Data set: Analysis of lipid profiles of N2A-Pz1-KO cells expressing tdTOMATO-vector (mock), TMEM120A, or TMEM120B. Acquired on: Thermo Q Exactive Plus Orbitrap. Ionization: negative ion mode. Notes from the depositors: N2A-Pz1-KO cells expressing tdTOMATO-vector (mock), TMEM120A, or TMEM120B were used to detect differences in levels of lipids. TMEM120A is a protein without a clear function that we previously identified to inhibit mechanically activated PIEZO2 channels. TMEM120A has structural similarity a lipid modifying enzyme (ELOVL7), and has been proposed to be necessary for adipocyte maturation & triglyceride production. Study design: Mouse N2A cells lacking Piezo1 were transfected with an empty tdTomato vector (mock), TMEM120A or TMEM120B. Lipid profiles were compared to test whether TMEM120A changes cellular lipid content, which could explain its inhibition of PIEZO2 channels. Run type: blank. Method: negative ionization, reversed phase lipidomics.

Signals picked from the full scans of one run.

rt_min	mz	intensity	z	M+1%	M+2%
15.16	402.991	2.3e4	-	-	-
15.16	286.202	2.0e4	-	-	-
15.17	239.067	2.5e4	-	-	-
15.17	214.145	2.0e4	-	-	-
15.18	637.614	2.7e4	-	-	-
15.18	727.510	2.5e4	-	-	-
15.18	323.169	2.2e4	-	-	-
15.18	371.124	2.0e4	-	-	-
15.19	657.580	2.2e4	-	-	-
15.19	225.186	2.1e4	-	-	-
15.19	466.848	2.0e4	-	-	-
15.20	286.039	4.7e4	-	-	-
15.20	243.197	3.2e4	-	-	-
15.20	231.124	2.3e4	-	-	-
15.20	309.173	2.1e4	-	-	-
15.20	259.816	1.9e4	-	-	-
15.20	701.495	1.9e4	-	-	-
15.20	565.584	3.9e4	-	-	-
15.20	494.969	3.7e4	-	-	-
15.21	659.596	3.5e4	-	-	-
15.21	640.589	3.0e4	-	-	-
15.21	450.245	2.8e4	-	-	-
15.21	798.722	2.1e4	-	-	-
15.22	255.822	5.2e4	-	-	-
15.22	613.570	3.5e4	-	-	-
15.22	382.377	2.4e4	-	-	-
15.22	481.426	2.2e4	-	-	-
15.22	514.032	2.1e4	-	-	-
15.22	211.059	2.0e4	-	-	-
15.22	768.711	2.0e4	-	-	-
15.23	579.600	5.9e4	-	-	-
15.23	279.164	4.0e4	-	-	-
15.24	520.351	4.5e4	-	-	-
15.24	469.203	2.4e4	-	-	-
15.25	703.568	4.8e4	1	57	-
15.25	213.113	3.4e4	-	-	-
15.25	652.951	3.0e4	-	-	-
15.25	206.922	2.3e4	-	-	-
15.25	202.940	1.9e4	-	-	-
15.26	344.091	3.7e4	-	-	-
15.26	201.802	2.0e4	-	-	-
15.26	214.145	3.0e4	-	-	-
15.26	468.282	2.8e4	-	-	-
15.28	207.012	3.0e4	-	-	-
15.28	359.184	2.2e4	-	-	-
15.28	428.286	2.0e4	-	-	-
15.29	259.119	2.3e4	-	-	-
15.29	298.247	2.0e4	-	-	-
15.29	281.143	1.9e4	-	-	-
15.29	389.271	1.9e4	-	-	-
15.31	401.899	2.3e4	-	-	-
15.31	420.243	2.1e4	-	-	-
15.31	443.200	2.1e4	-	-	-
15.31	289.998	2.0e4	-	-	-
15.31	353.023	2.0e4	-	-	-
15.32	382.131	4.1e4	-	-	-
15.32	344.091	3.7e4	-	-	-
15.32	694.958	2.8e4	-	-	-
15.32	213.077	1.9e4	-	-	-
15.34	267.144	5.4e4	-	-	-
15.34	788.977	3.5e4	-	-	-
15.34	223.134	2.8e4	-	-	-
15.34	411.348	2.2e4	-	-	-
15.34	495.139	2.0e4	-	-	-
15.34	313.176	1.9e4	-	-	-
15.34	214.189	1.9e4	-	-	-
15.35	592.612	7.5e4	1	26	-
15.35	430.054	2.3e4	-	-	-
15.35	285.083	2.2e4	-	-	-
15.35	626.892	2.1e4	-	-	-
15.35	387.004	2.0e4	-	-	-
15.36	782.727	3.3e4	-	-	-
15.36	239.093	3.0e4	-	-	-
15.36	464.015	2.3e4	-	-	-
15.37	293.176	5.0e4	-	-	-
15.37	374.880	3.5e4	-	-	-
15.37	723.688	2.2e4	-	-	-
15.38	327.180	6.4e4	-	-	-
15.38	239.096	6.3e4	-	-	-
15.38	505.499	5.3e4	1	44	-
15.38	286.039	5.2e4	-	-	-
15.38	709.709	3.5e4	1	63	-
15.38	316.921	3.4e4	-	-	-
15.38	405.819	3.0e4	-	-	-
15.38	287.150	2.5e4	-	-	-
15.38	695.694	2.2e4	-	-	-
15.38	324.836	2.0e4	-	-	-
15.39	298.156	7.7e4	-	-	-
15.39	604.612	5.4e4	-	-	-
15.39	257.819	4.7e4	-	-	-
15.39	724.728	4.0e4	-	-	-
15.39	299.149	3.0e4	-	-	-
15.39	289.993	2.7e4	-	-	-
15.39	382.377	2.0e4	-	-	-
15.39	228.205	4.6e4	-	-	-
15.39	429.054	4.4e4	-	-	-
15.39	309.280	2.3e4	-	-	-
15.39	454.105	2.1e4	-	-	-
15.39	539.504	2.0e4	-	-	-
15.39	431.874	1.9e4	-	-	-
